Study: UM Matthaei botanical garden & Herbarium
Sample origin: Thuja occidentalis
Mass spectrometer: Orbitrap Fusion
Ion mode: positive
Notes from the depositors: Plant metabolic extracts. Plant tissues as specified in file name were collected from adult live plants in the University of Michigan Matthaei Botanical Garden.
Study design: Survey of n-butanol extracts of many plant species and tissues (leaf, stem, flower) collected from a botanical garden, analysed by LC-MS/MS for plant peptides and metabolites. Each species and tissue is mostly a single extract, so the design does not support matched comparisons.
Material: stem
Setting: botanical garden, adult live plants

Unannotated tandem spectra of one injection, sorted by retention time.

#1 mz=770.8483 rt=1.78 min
mz=90.9770 int=7;
mz=158.9638 int=12;
mz=226.9511 int=100;
mz=294.9391 int=5;
mz=362.9257 int=27;
mz=430.9133 int=10

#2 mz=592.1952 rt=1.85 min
mz=52.9973 int=2;
mz=58.0850 int=3;
mz=62.8959 int=3;
mz=104.0296 int=3;
mz=134.0324 int=21;
mz=165.9097 int=2;
mz=185.0404 int=4;
mz=186.9168 int=3;
mz=203.0529 int=7;
mz=250.0792 int=47;
mz=361.4165 int=3;
mz=365.1050 int=100;
mz=454.5316 int=3

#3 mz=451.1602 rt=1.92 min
mz=104.1072 int=6;
mz=136.0616 int=18;
mz=184.0635 int=100;
mz=268.1035 int=19

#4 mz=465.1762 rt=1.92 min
mz=100.1123 int=3;
mz=118.1228 int=5;
mz=136.0616 int=16;
mz=198.0792 int=100;
mz=268.1034 int=15;
mz=303.1537 int=3;
mz=334.7819 int=2

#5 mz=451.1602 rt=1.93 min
mz=104.1072 int=6;
mz=136.0616 int=15;
mz=184.0636 int=100;
mz=268.1035 int=18

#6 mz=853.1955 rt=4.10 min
mz=139.0389 int=100;
mz=151.0386 int=7;
mz=153.0548 int=6;
mz=163.0387 int=39;
mz=334.7743 int=8;
mz=334.8098 int=10;
mz=350.7954 int=6;
mz=549.8993 int=5;
mz=667.1425 int=9;
mz=840.6766 int=5

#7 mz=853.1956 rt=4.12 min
mz=66.0840 int=6;
mz=82.9414 int=7;
mz=108.8575 int=7;
mz=139.0387 int=100;
mz=157.9572 int=7;
mz=163.0384 int=48;
mz=277.0702 int=11;
mz=334.7746 int=14;
mz=334.8083 int=14;
mz=420.4920 int=8;
mz=454.4763 int=8;
mz=491.4715 int=7;
mz=588.2404 int=8;
mz=718.9232 int=7

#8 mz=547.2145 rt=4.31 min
mz=107.0491 int=4;
mz=139.0388 int=1;
mz=147.0444 int=3;
mz=185.0415 int=2;
mz=189.0522 int=3;
mz=190.0600 int=1;
mz=231.0647 int=2;
mz=247.0936 int=2;
mz=273.0748 int=2;
mz=275.0542 int=2;
mz=285.0752 int=2;
mz=287.0539 int=3;
mz=352.1120 int=11;
mz=385.1237 int=3;
mz=385.1630 int=21;
mz=393.0963 int=3;
mz=517.1647 int=5;
mz=547.2203 int=100

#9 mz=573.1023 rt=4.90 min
mz=51.0291 int=5;
mz=250.8385 int=6;
mz=283.0232 int=48;
mz=284.0263 int=38;
mz=300.0755 int=7;
mz=301.0345 int=40;
mz=302.0370 int=50;
mz=420.0777 int=17;
mz=435.0711 int=28;
mz=436.0741 int=100;
mz=437.0903 int=11;
mz=438.0911 int=30;
mz=453.0834 int=13;
mz=454.0826 int=36

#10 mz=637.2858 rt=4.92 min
mz=164.0702 int=24;
mz=181.0968 int=13;
mz=191.0807 int=11;
mz=261.0860 int=36;
mz=287.1011 int=11;
mz=305.1128 int=54;
mz=331.0919 int=28;
mz=398.1688 int=28;
mz=426.2045 int=31;
mz=428.2067 int=14;
mz=444.2123 int=18;
mz=452.1805 int=100;
mz=468.1739 int=28;
mz=470.1925 int=15;
mz=482.1914 int=46;
mz=589.2649 int=53;
mz=607.2690 int=31;
mz=619.2732 int=14

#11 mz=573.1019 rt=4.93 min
mz=91.8589 int=3;
mz=113.9036 int=3;
mz=121.0285 int=6;
mz=227.9785 int=3;
mz=257.0450 int=7;
mz=271.0229 int=4;
mz=283.0230 int=93;
mz=297.0396 int=5;
mz=301.0335 int=82;
mz=313.0341 int=5;
mz=325.0348 int=3;
mz=411.1439 int=7;
mz=417.0583 int=5;
mz=419.0749 int=27;
mz=426.4727 int=4;
mz=435.0703 int=100;
mz=437.0864 int=48;
mz=453.0803 int=50

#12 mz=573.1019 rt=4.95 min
mz=121.0284 int=8;
mz=134.0382 int=3;
mz=150.0642 int=3;
mz=153.8551 int=3;
mz=257.0448 int=6;
mz=271.0234 int=6;
mz=283.0232 int=75;
mz=283.0546 int=4;
mz=297.0392 int=5;
mz=301.0338 int=74;
mz=313.0326 int=5;
mz=392.8970 int=3;
mz=417.0617 int=7;
mz=419.0755 int=18;
mz=435.0101 int=6;
mz=435.0704 int=100;
mz=437.0861 int=37;
mz=453.0803 int=42

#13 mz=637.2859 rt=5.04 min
mz=164.0703 int=42;
mz=181.0968 int=19;
mz=191.0809 int=14;
mz=261.0863 int=47;
mz=263.1028 int=15;
mz=287.1014 int=14;
mz=305.1125 int=100;
mz=331.0921 int=46;
mz=398.1700 int=70;
mz=426.2049 int=47;
mz=438.2014 int=12;
mz=444.2120 int=34;
mz=450.1630 int=21;
mz=452.1809 int=63;
mz=468.1751 int=68;
mz=470.1909 int=24;
mz=589.2648 int=52;
mz=607.2749 int=26

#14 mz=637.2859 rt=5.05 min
mz=164.0703 int=33;
mz=181.0966 int=18;
mz=191.0806 int=12;
mz=261.0862 int=28;
mz=263.1020 int=15;
mz=287.1014 int=14;
mz=305.1127 int=100;
mz=313.0812 int=10;
mz=331.0919 int=27;
mz=398.1690 int=45;
mz=426.2043 int=50;
mz=444.2116 int=34;
mz=450.1626 int=19;
mz=452.1809 int=67;
mz=468.1739 int=49;
mz=470.1928 int=25;
mz=589.2658 int=59;
mz=607.2760 int=23

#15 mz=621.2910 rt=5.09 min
mz=406.1754 int=2;
mz=408.1904 int=2;
mz=452.1812 int=28;
mz=482.1910 int=10;
mz=545.2766 int=3;
mz=591.2805 int=62;
mz=621.2905 int=100

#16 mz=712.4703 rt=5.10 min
mz=72.0813 int=9;
mz=79.9277 int=3;
mz=211.8994 int=4;
mz=239.1500 int=10;
mz=255.1701 int=5;
mz=314.1834 int=3;
mz=394.2413 int=3;
mz=411.2690 int=8;
mz=493.3117 int=5;
mz=510.3354 int=4;
mz=520.0373 int=3;
mz=528.3506 int=5;
mz=613.4018 int=37;
mz=709.0274 int=3;
mz=712.4703 int=100

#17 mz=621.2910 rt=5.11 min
mz=61.0389 int=3;
mz=141.1308 int=4;
mz=197.0324 int=3;
mz=247.3017 int=4;
mz=382.1764 int=4;
mz=408.1907 int=4;
mz=452.1815 int=20;
mz=453.1886 int=19;
mz=454.1875 int=29;
mz=482.1943 int=7;
mz=483.1948 int=17;
mz=484.1974 int=26;
mz=591.2793 int=47;
mz=621.2854 int=100

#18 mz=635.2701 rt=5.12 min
mz=87.8795 int=3;
mz=119.9396 int=3;
mz=138.0442 int=4;
mz=275.0659 int=10;
mz=276.0712 int=5;
mz=334.8588 int=5;
mz=334.8912 int=7;
mz=382.2101 int=5;
mz=412.1463 int=4;
mz=426.2010 int=20;
mz=450.1643 int=5;
mz=456.2130 int=51;
mz=468.1758 int=15;
mz=472.2022 int=5;
mz=482.1911 int=5;
mz=498.1863 int=52;
mz=605.2600 int=11;
mz=635.2662 int=100

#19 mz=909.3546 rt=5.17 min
mz=80.9758 int=6;
mz=82.9419 int=5;
mz=122.8961 int=6;
mz=241.2661 int=6;
mz=329.2430 int=7;
mz=334.8472 int=10;
mz=334.8811 int=12;
mz=452.1817 int=69;
mz=482.1912 int=83;
mz=593.2613 int=13;
mz=619.2718 int=14;
mz=727.2941 int=40;
mz=757.3060 int=100;
mz=909.3532 int=60

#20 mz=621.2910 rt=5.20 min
mz=61.9947 int=5;
mz=98.1259 int=4;
mz=394.2440 int=4;
mz=433.3612 int=4;
mz=452.1795 int=22;
mz=453.1843 int=14;
mz=454.1859 int=33;
mz=482.1913 int=10;
mz=483.1967 int=23;
mz=484.1971 int=27;
mz=591.2792 int=41;
mz=592.4269 int=5;
mz=617.3489 int=4;
mz=621.2847 int=100

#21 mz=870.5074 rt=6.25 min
mz=72.0815 int=7;
mz=81.8670 int=2;
mz=82.9401 int=3;
mz=185.1281 int=4;
mz=256.1661 int=3;
mz=270.1806 int=43;
mz=327.2018 int=10;
mz=335.0424 int=12;
mz=341.2171 int=15;
mz=355.2334 int=72;
mz=423.4894 int=4;
mz=426.2704 int=100;
mz=511.3232 int=53;
mz=746.4908 int=5

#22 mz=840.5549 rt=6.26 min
mz=185.0917 int=12;
mz=199.1439 int=9;
mz=256.2017 int=7;
mz=270.1444 int=30;
mz=284.1963 int=14;
mz=298.2124 int=24;
mz=355.2343 int=13;
mz=383.2261 int=9;
mz=383.2682 int=24;
mz=426.2708 int=10;
mz=440.2865 int=72;
mz=454.3021 int=9;
mz=468.2800 int=98;
mz=567.3493 int=100;
mz=652.4022 int=50;
mz=723.4404 int=35;
mz=822.5408 int=8;
mz=840.5530 int=18

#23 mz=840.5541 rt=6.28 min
mz=59.9873 int=5;
mz=93.0842 int=6;
mz=185.0918 int=7;
mz=199.1434 int=7;
mz=270.1448 int=16;
mz=284.1953 int=20;
mz=298.2110 int=16;
mz=383.2631 int=28;
mz=440.2871 int=63;
mz=454.3007 int=8;
mz=468.2801 int=80;
mz=511.3159 int=8;
mz=567.3500 int=100;
mz=652.4030 int=52;
mz=723.4402 int=21;
mz=840.5506 int=19

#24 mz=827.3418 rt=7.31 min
mz=123.1169 int=15;
mz=175.1126 int=9;
mz=187.1122 int=14;
mz=189.1271 int=100;
mz=201.1279 int=27;
mz=203.1426 int=11;
mz=215.1434 int=15;
mz=229.1583 int=41;
mz=243.1745 int=16;
mz=285.2208 int=73;
mz=379.0812 int=23;
mz=407.0766 int=12;
mz=525.1557 int=27;
mz=553.1502 int=17;
mz=565.1501 int=14;
mz=663.2941 int=39;
mz=671.1884 int=9;
mz=689.1987 int=13

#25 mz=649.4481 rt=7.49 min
mz=59.0498 int=3;
mz=131.1063 int=4;
mz=177.0881 int=92;
mz=193.1193 int=37;
mz=207.0986 int=53;
mz=223.1298 int=100;
mz=251.1244 int=3;
mz=253.1403 int=64;
mz=269.1718 int=11;
mz=283.1512 int=6;
mz=299.1821 int=12;
mz=369.2218 int=4

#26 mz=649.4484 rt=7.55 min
mz=59.0499 int=4;
mz=131.1066 int=5;
mz=177.0881 int=96;
mz=193.1194 int=37;
mz=207.0986 int=54;
mz=223.1299 int=100;
mz=251.1249 int=3;
mz=253.1402 int=60;
mz=269.1719 int=8;
mz=283.1505 int=4;
mz=297.1661 int=2;
mz=299.1822 int=8;
mz=339.2146 int=2;
mz=369.2233 int=6

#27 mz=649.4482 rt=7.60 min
mz=59.0499 int=3;
mz=131.1070 int=5;
mz=177.0881 int=100;
mz=193.1194 int=38;
mz=207.0987 int=52;
mz=223.1299 int=89;
mz=251.1251 int=4;
mz=253.1403 int=57;
mz=269.1712 int=6;
mz=283.1510 int=3;
mz=297.1674 int=3;
mz=299.1815 int=6;
mz=369.2232 int=4

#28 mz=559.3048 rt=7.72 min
mz=123.1168 int=12;
mz=177.0880 int=32;
mz=189.1271 int=45;
mz=191.0701 int=10;
mz=193.1188 int=6;
mz=201.1270 int=12;
mz=203.1429 int=6;
mz=207.0990 int=7;
mz=229.1583 int=17;
mz=285.1116 int=33;
mz=285.2206 int=26;
mz=287.1635 int=29;
mz=295.1872 int=8;
mz=403.1533 int=8;
mz=413.2873 int=7;
mz=421.1639 int=27;
mz=423.2527 int=100;
mz=559.3052 int=45

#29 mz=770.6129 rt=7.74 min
mz=81.0704 int=2;
mz=95.0858 int=2;
mz=107.0855 int=3;
mz=121.1012 int=2;
mz=135.1167 int=3;
mz=184.0731 int=30;
mz=233.2255 int=4;
mz=245.2257 int=5;
mz=250.2529 int=7;
mz=262.2525 int=100;
mz=280.2627 int=9;
mz=328.3194 int=5;
mz=560.5396 int=4;
mz=572.5389 int=25;
mz=574.5565 int=5;
mz=590.5497 int=12;
mz=752.6037 int=2

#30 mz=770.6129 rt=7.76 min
mz=81.0703 int=2;
mz=86.0968 int=2;
mz=95.0857 int=2;
mz=121.1013 int=3;
mz=135.1165 int=2;
mz=184.0730 int=34;
mz=233.2259 int=5;
mz=245.2263 int=5;
mz=250.2526 int=8;
mz=262.2525 int=100;
mz=280.2632 int=9;
mz=328.3197 int=5;
mz=560.5396 int=4;
mz=572.5391 int=22;
mz=574.5551 int=5;
mz=590.5496 int=13
